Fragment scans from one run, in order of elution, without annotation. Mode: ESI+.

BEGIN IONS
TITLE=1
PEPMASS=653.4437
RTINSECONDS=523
89.0640 39
99.0866 40
115.0811 30
117.0950 60
133.0902 77
144.0803 25
157.1270 29
175.1376 100
177.1164 37
291.2232 33
333.1875 39
347.2077 28
349.1823 32
363.1964 25
371.2362 27
377.2148 24
393.2107 26
438.2920 26
595.3937 25
596.0709 28
650.4252 41
651.4922 23
END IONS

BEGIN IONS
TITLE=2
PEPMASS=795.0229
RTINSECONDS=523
87.0494 3
99.0861 3
115.0807 5
117.0956 10
157.1052 4
157.1266 5
175.1367 7
186.1291 7
215.1495 4
233.1780 6
313.2006 3
331.2144 3
347.1698 4
389.2512 6
447.2909 7
463.2547 3
505.3369 4
579.3328 4
637.3738 4
695.4135 3
753.4609 5
795.0236 100
END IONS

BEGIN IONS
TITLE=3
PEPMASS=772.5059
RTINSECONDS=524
99.0859 2
117.0958 8
157.1080 3
157.1268 3
175.1364 8
186.1280 4
233.1769 4
361.1865 2
389.2515 5
419.2282 4
447.2919 5
477.2702 3
505.3329 4
535.3109 3
563.3735 3
593.3514 4
651.3942 4
709.4374 4
710.4357 2
767.4789 4
768.4744 2
772.5083 100
END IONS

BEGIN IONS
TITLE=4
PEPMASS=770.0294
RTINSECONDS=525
87.0492 27
99.0862 40
103.0442 50
117.0959 97
157.1268 68
175.1376 100
186.1278 56
215.1486 28
233.1781 73
331.2113 31
361.1840 30
389.2548 60
419.2264 36
447.2918 50
477.2663 36
505.3347 32
535.3099 46
593.3564 40
651.3920 48
709.4377 51
766.5173 30
767.4797 46
END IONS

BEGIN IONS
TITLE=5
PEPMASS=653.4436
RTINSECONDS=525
87.0499 34
89.0647 45
99.0856 40
115.0788 37
117.0947 100
133.0902 80
157.1257 42
166.0921 35
175.1355 77
177.1087 39
233.1804 54
377.2162 32
389.2453 44
433.2784 34
447.2982 39
505.3382 44
563.3686 41
595.4044 53
595.7404 42
597.3292 32
641.3718 33
650.4138 34
END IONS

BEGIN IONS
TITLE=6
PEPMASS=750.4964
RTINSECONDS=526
99.0862 3
103.0433 3
117.0963 8
157.1084 3
157.1270 3
175.1374 6
186.1273 4
233.1779 3
375.1996 3
389.2550 4
433.2423 3
447.2965 4
491.2842 3
505.3337 3
607.3656 3
665.4053 2
723.4474 3
747.4874 11
747.8212 11
748.1541 8
748.4896 5
750.4946 100
END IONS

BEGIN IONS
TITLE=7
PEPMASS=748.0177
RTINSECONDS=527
99.0858 8
103.0440 14
108.0905 10
115.0796 12
117.0961 28
157.1081 9
157.1272 10
175.1372 23
186.1295 11
233.1781 10
389.2540 17
433.2448 8
447.2941 13
491.2841 8
505.3422 9
549.3285 9
607.3692 8
723.4583 11
744.8493 66
745.1814 100
745.5157 69
745.8511 29
END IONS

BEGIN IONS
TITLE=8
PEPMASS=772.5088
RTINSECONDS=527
87.0479 3
103.0443 4
115.0807 6
117.0963 11
157.1083 3
157.1277 7
175.1357 11
186.1309 3
215.1481 3
233.1793 4
313.1990 3
331.2116 3
361.1856 3
371.2459 3
389.2558 6
419.2267 3
447.2947 8
505.3407 5
535.3105 4
593.3482 3
709.4368 4
772.5092 100
END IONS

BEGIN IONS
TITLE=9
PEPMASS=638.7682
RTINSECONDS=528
87.0513 22
89.0648 49
115.0801 45
117.0968 100
133.0915 50
144.0821 26
157.1269 31
166.0933 28
175.1368 73
177.1164 42
233.1788 27
313.2041 32
331.2123 30
371.2389 42
389.2528 50
390.2583 23
426.2565 26
447.2947 71
505.3393 37
563.3780 31
597.3590 44
621.4203 40
END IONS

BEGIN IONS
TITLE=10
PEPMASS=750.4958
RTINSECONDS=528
103.0458 3
115.0814 2
117.0970 8
133.0907 2
157.1094 4
175.1360 5
186.1279 4
313.2013 2
331.2108 3
389.2547 5
433.2444 3
447.2950 4
491.2890 2
505.3304 3
607.3649 3
665.4106 3
747.4865 11
747.8226 9
748.1513 7
748.4811 3
748.8146 2
750.4951 100
END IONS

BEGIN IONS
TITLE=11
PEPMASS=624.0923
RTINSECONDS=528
87.0515 19
89.0651 17
99.0851 12
115.0788 10
117.0960 35
133.0912 27
175.1360 25
177.1159 18
233.1788 30
313.2078 12
389.2500 25
419.2575 10
437.2420 11
447.2955 16
505.3346 20
540.0068 12
553.3095 10
563.3811 14
611.3660 9
621.0729 14
621.4147 22
622.0314 100
END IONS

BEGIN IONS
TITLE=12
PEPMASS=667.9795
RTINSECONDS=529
99.0862 14
115.0807 20
117.0956 100
157.1075 16
157.1273 32
175.1378 55
186.1268 21
233.1806 27
291.2191 16
313.2025 28
331.2147 29
371.2404 19
389.2532 56
447.2940 67
448.2950 24
505.3321 56
506.3412 21
563.3797 45
621.4189 30
622.4258 14
664.4210 36
664.7626 31
END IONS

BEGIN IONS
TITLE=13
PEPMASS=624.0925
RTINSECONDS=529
89.0652 12
99.0864 13
115.0804 16
117.0961 50
133.0901 16
157.1265 14
175.1375 35
177.1142 13
313.2009 15
375.2366 12
389.2529 28
433.2673 14
437.2335 22
447.2896 48
491.3040 17
505.3323 30
506.3456 11
553.3186 18
563.3713 27
611.3608 13
621.4211 12
622.0291 100
END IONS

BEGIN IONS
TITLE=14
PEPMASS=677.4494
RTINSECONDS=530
89.0653 3
99.0856 5
103.0439 3
115.0786 5
117.0935 11
133.0902 11
157.1275 4
175.1353 5
186.1299 4
233.1818 7
313.2013 5
389.2507 4
447.2896 10
563.3782 7
641.4343 20
641.9387 12
642.4369 9
674.4396 10
674.7843 8
675.1065 6
675.4755 5
677.4457 100
END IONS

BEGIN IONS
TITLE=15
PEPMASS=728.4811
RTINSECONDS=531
81.0369 2
99.0858 4
108.0905 3
115.0803 4
117.0603 4
117.0958 10
157.1068 3
157.1251 3
175.0976 2
175.1358 6
186.1280 3
233.1793 3
306.2825 3
313.2022 4
389.2497 5
447.2877 4
505.3018 5
563.3430 3
621.3929 3
679.4200 3
699.4791 3
728.4803 100
END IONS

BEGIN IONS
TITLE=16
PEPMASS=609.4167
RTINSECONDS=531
89.0655 35
99.0848 31
115.0782 31
117.0952 100
133.0892 36
175.1376 79
177.1187 54
233.1789 38
313.2007 32
331.2100 27
389.2561 85
393.2131 57
447.2998 94
451.2576 31
469.2937 29
495.2751 26
505.3293 90
527.3283 28
556.3489 26
563.3795 49
567.3337 41
606.0453 30
END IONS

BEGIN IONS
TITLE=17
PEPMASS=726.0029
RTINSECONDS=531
99.0851 46
115.0795 28
117.0600 44
117.0952 100
157.1061 36
157.1274 45
175.1365 96
186.1275 28
233.1794 46
331.2134 27
389.2202 38
389.2542 62
447.2593 53
447.2923 62
487.3318 25
505.3015 48
505.3289 51
563.3393 34
563.3765 46
621.3901 26
679.4269 43
703.7952 25
END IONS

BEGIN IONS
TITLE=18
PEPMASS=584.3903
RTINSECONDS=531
99.0864 15
117.0963 32
133.0919 16
175.1366 19
184.8936 8
299.1412 45
300.1450 8
313.2040 10
319.1422 8
331.2056 9
389.2525 21
429.2906 13
432.2555 14
447.2891 33
505.3331 13
563.3752 9
581.3804 84
581.7156 100
582.0497 64
582.3702 55
582.7263 9
582.8713 53
END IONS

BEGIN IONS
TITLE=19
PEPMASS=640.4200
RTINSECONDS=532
99.0841 11
108.0897 7
117.0963 33
166.0945 7
175.1357 13
233.1752 13
313.2012 9
331.2101 7
368.2160 11
389.2521 20
426.2543 10
447.2981 26
505.3355 21
563.3962 8
571.3710 7
597.3417 9
600.3781 8
621.4199 8
637.4230 9
637.6771 11
638.1852 12
640.4186 100
END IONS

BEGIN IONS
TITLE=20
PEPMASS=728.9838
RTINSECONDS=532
87.0501 4
99.0870 5
115.0805 3
117.0567 3
117.0956 9
157.1267 6
175.1369 9
186.1269 4
233.1808 4
389.2175 5
389.2502 5
447.2606 4
447.2933 6
505.3057 4
563.3406 5
563.3734 5
621.3815 3
621.4180 4
679.4192 3
699.9882 3
727.4752 3
728.9827 100
END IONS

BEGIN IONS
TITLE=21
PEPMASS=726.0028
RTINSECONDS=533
99.0860 24
108.0920 30
115.0800 37
117.0597 26
117.0957 100
157.1260 42
175.1384 50
186.1298 26
233.1771 40
313.2020 35
389.2480 35
447.2636 36
447.2965 23
505.3004 39
563.3397 22
563.3784 19
621.3881 17
679.4246 24
699.4807 18
722.4934 46
722.9903 21
723.4705 19
END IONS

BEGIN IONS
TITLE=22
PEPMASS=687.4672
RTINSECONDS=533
87.0502 51
89.0668 41
99.0849 35
115.0783 34
117.0960 76
133.0903 100
144.0817 47
151.0910 26
157.1263 59
175.1361 86
177.1165 67
233.1792 54
349.1902 29
393.2321 30
419.2617 30
447.2888 33
579.3746 32
637.4172 35
681.4388 26
684.1084 31
684.4439 59
684.9604 35
END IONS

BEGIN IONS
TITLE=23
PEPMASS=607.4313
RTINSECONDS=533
115.0806 34
117.0962 100
133.0907 28
175.1366 53
177.1165 55
233.1789 30
331.2115 29
371.2387 29
389.2524 87
393.2102 43
440.2706 32
447.2942 89
451.2564 27
469.2926 37
498.3093 46
505.3305 91
506.3443 31
509.2842 28
563.3828 45
567.3306 45
605.3819 36
605.7288 98
END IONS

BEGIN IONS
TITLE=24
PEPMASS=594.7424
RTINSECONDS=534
87.0499 27
115.0799 20
117.0951 100
133.0921 28
157.1261 22
175.1379 47
177.1172 21
313.2028 26
331.2126 32
349.1880 52
371.2453 36
389.2518 59
407.2290 30
447.2916 69
448.2954 26
465.2666 25
476.2985 31
505.3179 39
523.3069 25
563.3794 53
581.3414 38
591.3795 20
END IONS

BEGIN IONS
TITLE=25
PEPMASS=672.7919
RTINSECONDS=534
87.0501 5
89.0658 4
99.0854 6
115.0810 5
117.0954 6
133.0905 8
144.0817 4
157.1279 3
175.1378 6
177.1151 5
349.1851 4
389.2534 4
391.2312 4
449.2711 3
477.3051 3
567.3351 4
579.3740 4
669.4526 18
669.9500 17
670.4572 100
670.7029 5
670.9562 64
END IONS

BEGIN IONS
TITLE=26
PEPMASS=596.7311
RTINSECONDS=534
99.0859 10
117.0966 40
133.0907 16
175.1373 10
177.1176 8
313.2019 10
331.2087 12
349.1848 12
371.2440 13
389.2519 29
407.2297 11
447.2877 34
448.2961 10
476.2975 11
505.3320 13
506.3329 13
534.3420 8
563.3749 20
564.3679 9
581.3516 13
582.3516 8
596.7281 100
END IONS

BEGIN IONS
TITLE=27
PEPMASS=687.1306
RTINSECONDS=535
87.0510 35
89.0640 31
99.0849 43
115.0808 50
117.0959 100
133.0903 65
144.0814 39
157.1262 38
166.0985 31
175.1359 73
177.1180 31
233.1774 31
389.2509 29
447.2876 32
448.3023 28
477.2991 35
505.3333 34
627.3475 31
629.4258 39
629.7537 38
683.7716 28
685.4595 30
END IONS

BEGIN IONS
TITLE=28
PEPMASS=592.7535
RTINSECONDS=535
87.0496 35
115.0805 26
117.0961 68
133.0884 31
157.1291 24
175.1377 56
233.1782 24
331.2115 44
349.1861 46
360.2177 20
389.2518 100
447.2896 66
448.2950 22
465.2695 36
476.3023 30
505.3301 69
506.3403 24
523.3104 25
563.3790 29
581.3536 47
590.7216 29
591.0511 50
END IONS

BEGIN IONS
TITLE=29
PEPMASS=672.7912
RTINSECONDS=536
89.0652 9
99.0875 8
115.0790 6
117.0966 19
133.0918 13
157.1269 6
175.1359 10
177.1167 7
313.2042 5
389.2523 9
405.2446 5
419.2586 8
447.2943 10
505.3349 6
583.3431 6
593.3801 6
621.4117 7
665.4364 5
669.4504 18
669.9513 27
670.4584 100
670.9587 68
END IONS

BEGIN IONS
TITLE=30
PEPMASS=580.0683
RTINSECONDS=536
87.0519 48
89.0659 29
99.0861 28
117.0965 97
133.0905 39
175.1379 61
186.1279 32
299.1412 100
305.1608 44
313.2024 41
363.2011 37
389.2553 92
396.2437 28
421.2402 33
445.2763 30
447.2904 61
448.3001 41
479.2863 37
505.3343 55
512.3288 26
563.3799 56
577.0493 28
END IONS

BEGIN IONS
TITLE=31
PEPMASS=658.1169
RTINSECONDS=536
89.0662 24
99.0859 39
115.0818 22
117.0959 100
133.0908 76
157.1261 35
175.1364 62
177.1181 31
233.1770 25
313.2020 21
389.2473 20
433.2813 24
447.3001 38
461.2881 20
505.3380 28
565.3589 27
579.3767 21
651.4297 20
653.4059 21
654.7643 25
655.0955 22
655.4359 23
END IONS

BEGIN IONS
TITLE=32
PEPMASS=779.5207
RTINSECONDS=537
87.0484 2
99.0859 4
103.0443 3
117.0964 9
157.1280 4
175.1366 7
186.1276 4
233.1807 5
313.1996 3
331.2150 3
389.2549 5
433.2473 3
447.2958 5
491.2839 3
505.3372 4
549.3198 3
563.3727 3
607.3631 4
665.4101 4
679.4551 3
723.4490 4
779.5179 100
END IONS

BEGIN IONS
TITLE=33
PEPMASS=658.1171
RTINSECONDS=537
87.0491 42
89.0662 30
99.0871 83
115.0800 61
117.0967 100
133.0906 45
144.0827 28
157.1278 48
175.1369 94
177.1165 48
233.1773 38
349.1923 31
389.2520 80
425.2620 28
433.2756 30
447.2947 77
505.3341 68
563.3759 38
621.4210 48
655.0960 32
655.3882 44
655.4352 36
END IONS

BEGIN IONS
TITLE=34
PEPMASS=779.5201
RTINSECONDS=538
99.0863 4
103.0438 3
115.0807 3
117.0958 11
157.1095 4
157.1264 5
175.1375 8
186.1283 5
233.1791 7
331.2097 3
389.2551 4
433.2439 4
447.2927 6
491.2827 3
505.3385 4
563.3749 4
607.3673 3
621.4235 3
665.4081 4
679.4561 3
723.4505 4
779.5181 100
END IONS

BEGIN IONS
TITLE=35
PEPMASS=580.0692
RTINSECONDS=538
59.0582 11
87.0492 15
117.0960 32
175.1363 10
176.1408 13
255.1615 10
299.1424 100
305.1606 16
313.2040 15
331.2104 14
363.1962 18
380.7498 10
389.2492 18
425.2668 10
447.2976 21
479.2810 13
505.3347 29
537.3204 10
577.0436 14
END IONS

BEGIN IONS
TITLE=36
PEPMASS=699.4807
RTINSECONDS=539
99.0854 2
115.0799 2
117.0957 8
157.1079 3
175.1379 5
186.1282 2
233.1778 2
255.1593 1
313.2027 3
331.2115 3
371.2425 2
389.2527 7
447.2964 7
448.3003 2
505.3368 6
506.3402 2
563.3770 5
564.3790 2
621.4180 4
622.4229 2
679.4670 3
699.4792 100
END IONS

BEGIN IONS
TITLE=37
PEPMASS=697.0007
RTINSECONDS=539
87.0507 15
99.0859 14
115.0812 14
117.0965 74
157.1090 18
157.1274 28
175.1375 63
186.1283 25
233.1784 36
291.2197 14
313.2011 26
331.2131 29
389.2521 57
447.2919 100
448.3002 13
505.3343 49
506.3429 14
563.3781 45
621.4171 35
622.4222 16
679.4611 23
680.4638 13
END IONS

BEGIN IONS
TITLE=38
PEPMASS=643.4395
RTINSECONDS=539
87.0508 29
89.0653 22
115.0806 26
117.0958 100
133.0912 75
157.1274 20
166.0972 21
175.1365 50
177.1193 20
233.1763 21
313.2011 26
389.2536 34
437.2342 30
447.2949 49
505.3375 53
553.3265 21
563.3762 22
607.4023 24
611.3644 24
621.4208 26
640.0825 22
640.4102 23
END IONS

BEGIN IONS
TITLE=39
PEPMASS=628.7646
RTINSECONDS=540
87.0501 32
89.0653 32
99.0858 36
115.0816 50
117.0953 100
133.0901 47
157.1271 43
175.1375 70
177.1166 61
233.1800 41
331.2115 47
389.2520 68
391.2357 31
393.2144 29
405.2477 32
419.2603 28
447.2919 72
505.3323 37
563.3748 54
623.4024 31
625.3752 41
625.7468 29
END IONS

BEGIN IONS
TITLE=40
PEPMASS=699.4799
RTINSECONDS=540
99.0863 2
117.0960 7
157.1085 2
157.1274 3
175.1375 5
186.1272 3
233.1764 3
313.2033 3
331.2118 3
371.2410 2
389.2541 7
447.2953 8
448.2973 2
505.3361 6
506.3409 2
563.3806 6
564.3839 2
621.4155 4
622.4265 2
679.4614 4
680.4667 1
699.4788 100
END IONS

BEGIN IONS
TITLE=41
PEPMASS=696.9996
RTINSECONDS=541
99.0853 23
115.0814 36
117.0956 100
157.1078 29
157.1279 45
175.1365 63
186.1268 34
233.1782 57
313.2008 24
331.2118 22
371.2418 21
389.2538 75
447.2969 86
448.3000 26
505.3372 77
563.3757 52
564.3842 23
621.4161 41
679.4586 45
693.4592 29
693.7906 42
694.1276 37
END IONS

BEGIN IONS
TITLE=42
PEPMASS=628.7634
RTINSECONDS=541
87.0500 26
89.0639 36
99.0857 24
115.0801 59
117.0952 100
133.0906 43
157.1271 35
175.1350 45
177.1166 37
331.2136 41
371.2401 23
389.2520 62
393.2141 29
447.2931 62
451.2520 23
505.3337 59
506.3362 25
509.2990 25
563.3690 37
567.3364 38
621.4161 37
625.3839 42
END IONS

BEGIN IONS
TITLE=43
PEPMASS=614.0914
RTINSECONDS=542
87.0494 21
89.0666 26
117.0958 59
133.0908 47
157.1266 23
175.1366 52
177.1186 26
233.1790 26
285.0117 18
355.0763 27
371.2395 24
389.2551 39
407.2209 17
447.2935 43
505.3335 41
563.3762 20
581.3568 22
610.7286 16
611.0688 23
611.3928 100
611.8953 79
612.4070 32
END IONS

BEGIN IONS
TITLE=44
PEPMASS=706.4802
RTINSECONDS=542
87.0494 26
89.0664 28
99.0862 33
115.0784 27
117.0950 100
133.0897 93
157.1268 61
175.1371 91
177.1160 47
233.1782 36
349.1842 24
389.2487 27
403.2430 24
493.3024 25
505.3334 33
637.4177 24
649.1046 28
670.4545 39
683.4145 27
695.4703 30
697.4375 29
703.4677 30
END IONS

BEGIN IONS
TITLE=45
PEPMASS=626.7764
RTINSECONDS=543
117.0956 17
133.0895 13
175.1363 12
223.0670 48
225.0457 20
281.0551 11
285.0113 24
297.0883 11
299.0636 46
300.0643 10
355.0724 100
356.0726 30
357.0704 14
359.0302 29
371.1049 23
389.2521 20
429.0929 12
447.2953 20
505.3358 11
563.3793 11
624.7383 11
625.0747 13
END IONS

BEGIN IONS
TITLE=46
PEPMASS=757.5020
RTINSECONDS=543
99.0857 4
115.0809 4
117.0600 4
117.0954 11
157.1263 5
175.1375 6
186.1275 4
215.1473 3
233.1790 5
244.1677 2
331.2071 4
389.2236 4
389.2537 6
447.2617 4
447.2942 7
448.3000 3
505.3328 5
563.3776 5
621.3860 4
679.4517 4
737.4724 5
757.5042 100
END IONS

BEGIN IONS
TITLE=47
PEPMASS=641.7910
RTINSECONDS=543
117.0967 18
133.0915 14
157.1280 12
175.1375 25
177.1168 14
313.2035 9
331.2111 9
389.2531 26
404.2442 10
433.2654 10
437.2396 10
447.2966 33
462.2800 10
505.3291 17
563.3782 17
611.3622 16
621.4172 13
638.3901 9
638.7184 13
639.4136 80
639.7484 100
640.0825 48
END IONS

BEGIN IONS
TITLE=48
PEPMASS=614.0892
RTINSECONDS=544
99.0859 28
115.0816 44
117.0964 100
133.0913 46
175.1381 74
177.1159 31
223.0676 27
285.0141 27
331.2111 31
349.1860 52
355.0738 47
389.2468 53
407.2287 30
447.2921 78
505.3318 65
523.3139 42
563.3715 59
564.3771 34
581.3529 46
611.3914 50
611.8881 60
612.4030 35
END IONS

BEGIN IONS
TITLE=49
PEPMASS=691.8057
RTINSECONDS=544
87.0502 26
89.0655 29
99.0855 45
115.0806 36
117.0953 98
133.0898 45
144.0818 31
157.1278 40
175.1368 100
177.1168 44
233.1785 42
389.2483 45
447.2944 44
463.2899 21
505.3350 39
563.3765 32
621.4146 23
634.0994 22
679.4603 29
681.4422 23
688.7850 21
689.1271 24
END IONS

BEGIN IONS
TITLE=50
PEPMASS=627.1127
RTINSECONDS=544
117.0955 10
175.1375 11
223.0677 54
225.0477 17
281.0544 12
285.0121 31
297.0851 8
299.0642 40
355.0727 100
356.0732 24
357.0704 10
359.0320 18
371.1035 17
389.2519 13
411.2508 8
429.0911 9
447.2939 20
505.3386 11
563.3766 11
624.7369 27
625.0732 30
625.4037 15
END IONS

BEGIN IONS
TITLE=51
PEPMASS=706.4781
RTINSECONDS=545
87.0503 26
89.0647 23
99.0867 40
115.0807 36
117.0959 100
133.0904 67
144.0827 24
175.1378 46
177.1172 32
447.2928 26
463.2903 19
505.3358 23
521.3302 19
563.3669 18
623.3937 19
649.1025 26
651.4266 20
695.4666 24
702.7872 20
703.1201 18
703.4667 22
706.4707 54
END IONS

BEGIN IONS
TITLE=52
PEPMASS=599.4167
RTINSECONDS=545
87.0494 31
89.0649 35
99.0860 48
115.0790 37
117.0965 100
133.0911 61
157.1249 29
175.1364 64
177.1162 40
233.1773 40
305.1612 30
313.2001 45
389.2530 79
390.2570 39
421.2432 32
447.2944 86
505.3352 61
537.3278 39
541.3544 28
563.3832 64
595.3633 56
596.3848 29
END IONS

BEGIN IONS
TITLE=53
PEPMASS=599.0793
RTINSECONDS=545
89.0648 31
99.0860 41
117.0961 100
133.0905 66
157.1250 29
175.1361 79
233.1772 37
305.1581 33
313.2007 43
331.2122 29
363.2012 37
371.2447 32
389.2519 68
421.2356 31
447.2935 81
454.2831 27
483.3043 27
505.3354 50
541.3504 33
563.3803 54
595.3645 65
595.8815 26
END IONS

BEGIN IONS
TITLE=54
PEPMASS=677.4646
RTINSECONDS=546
87.0499 33
89.0660 43
99.0860 27
115.0792 32
117.0966 100
133.0897 62
144.0819 27
151.0914 29
157.1265 44
175.1378 76
177.1166 29
349.1844 27
361.2221 26
377.2175 24
419.2611 28
435.2583 29
483.3086 24
579.3744 25
623.3989 29
674.1046 39
674.4498 27
674.7838 31
END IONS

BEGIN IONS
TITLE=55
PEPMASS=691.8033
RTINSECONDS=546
87.0504 34
89.0650 34
99.0848 30
115.0804 56
117.0960 100
133.0912 71
157.1253 40
175.1368 85
177.1174 43
233.1778 29
333.1928 28
389.2544 26
447.2948 62
505.3380 46
563.3821 33
593.3876 25
621.4185 29
623.3964 29
681.4387 34
688.7822 43
689.1228 31
689.4445 29
END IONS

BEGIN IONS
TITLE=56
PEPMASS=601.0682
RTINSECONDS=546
89.0650 4
117.0963 11
133.0914 7
175.1385 10
233.1801 6
305.1591 5
313.2016 6
331.2127 6
363.1984 6
389.2536 15
390.2555 5
396.2454 5
421.2443 4
447.2941 15
448.2979 4
454.2812 5
491.3192 4
505.3358 11
537.3230 4
563.3838 8
595.3752 6
601.0652 100
END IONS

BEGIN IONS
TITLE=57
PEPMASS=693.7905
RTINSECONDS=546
87.0500 8
89.0651 7
99.0856 10
115.0813 7
117.0954 16
133.0909 12
144.0808 5
157.1269 9
166.0951 8
175.1356 15
177.1197 7
233.1776 10
371.2410 6
389.2512 11
447.2970 12
505.3361 11
535.3417 5
549.3625 5
563.3758 7
621.4158 10
679.4515 7
693.7905 100
END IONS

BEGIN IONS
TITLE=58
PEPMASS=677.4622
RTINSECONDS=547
87.0498 47
89.0651 53
99.0846 36
115.0806 40
117.0962 100
133.0907 85
144.0820 28
157.1273 38
175.1374 68
177.1157 39
233.1781 45
391.2332 27
447.2954 34
477.3061 33
505.3269 34
521.3267 27
563.3716 30
621.4123 28
623.3975 27
637.4179 30
674.1072 30
675.4484 28
END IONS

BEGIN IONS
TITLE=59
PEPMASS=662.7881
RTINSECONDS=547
87.0495 56
99.0846 47
115.0792 34
117.0971 100
133.0905 95
157.1267 79
175.1383 81
177.1154 39
361.2235 39
439.2747 32
447.2898 47
449.2729 33
477.3037 35
505.3344 42
507.3161 35
521.3304 34
563.3712 39
659.4370 88
659.6950 46
659.7646 61
659.9471 49
660.1981 60
END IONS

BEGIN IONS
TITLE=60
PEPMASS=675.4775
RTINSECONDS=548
87.0493 55
89.0654 50
99.0861 45
115.0803 65
117.0965 100
133.0909 66
157.1271 45
175.1359 62
177.1170 52
233.1783 40
349.1865 30
389.2540 50
447.2955 38
449.2693 29
505.3375 34
563.3705 26
593.3918 25
621.4166 25
649.7651 33
650.0908 26
673.4279 25
673.7657 36
END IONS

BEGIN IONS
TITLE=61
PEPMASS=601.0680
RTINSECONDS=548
87.0500 5
115.0807 5
117.0974 10
133.0912 5
157.1262 6
175.1392 6
305.1595 6
313.2032 8
331.2134 6
363.2032 5
371.2387 5
389.2531 14
425.2623 6
447.2922 17
454.2836 9
505.3361 16
537.3364 5
541.3453 5
563.3782 6
564.3773 4
595.3683 9
601.0664 100
END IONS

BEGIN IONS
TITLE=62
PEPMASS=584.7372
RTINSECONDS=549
115.0788 30
117.0961 60
157.1065 36
175.1363 63
177.1155 29
233.1783 29
299.1422 73
301.1563 34
313.2018 38
319.1767 34
331.2101 49
377.2164 56
389.2547 98
403.2527 36
445.2777 31
447.2922 100
461.2913 41
493.2979 31
505.3307 55
551.3375 30
563.3774 34
582.8795 32
END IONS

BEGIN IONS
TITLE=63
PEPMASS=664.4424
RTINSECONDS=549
99.0869 5
115.0796 7
117.0953 13
133.0911 8
157.1261 5
166.0951 4
175.1389 9
177.1164 4
331.2130 3
349.1823 4
389.2538 7
433.2607 5
447.2919 10
491.3131 4
505.3318 8
535.3481 4
563.3735 6
621.4257 4
661.4125 4
661.7479 3
662.0900 4
664.4399 100
END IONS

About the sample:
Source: Mus musculus
Acquired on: impact
Infection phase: post
Latitude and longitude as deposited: 32.84 N, 117.26 W
Extract: 50% methanol
Treatment: uninfected control
Method: LC-MS C18 positive ESI, maXis Impact
Material: feces
Health: healthy
Time: day 28 post-infection
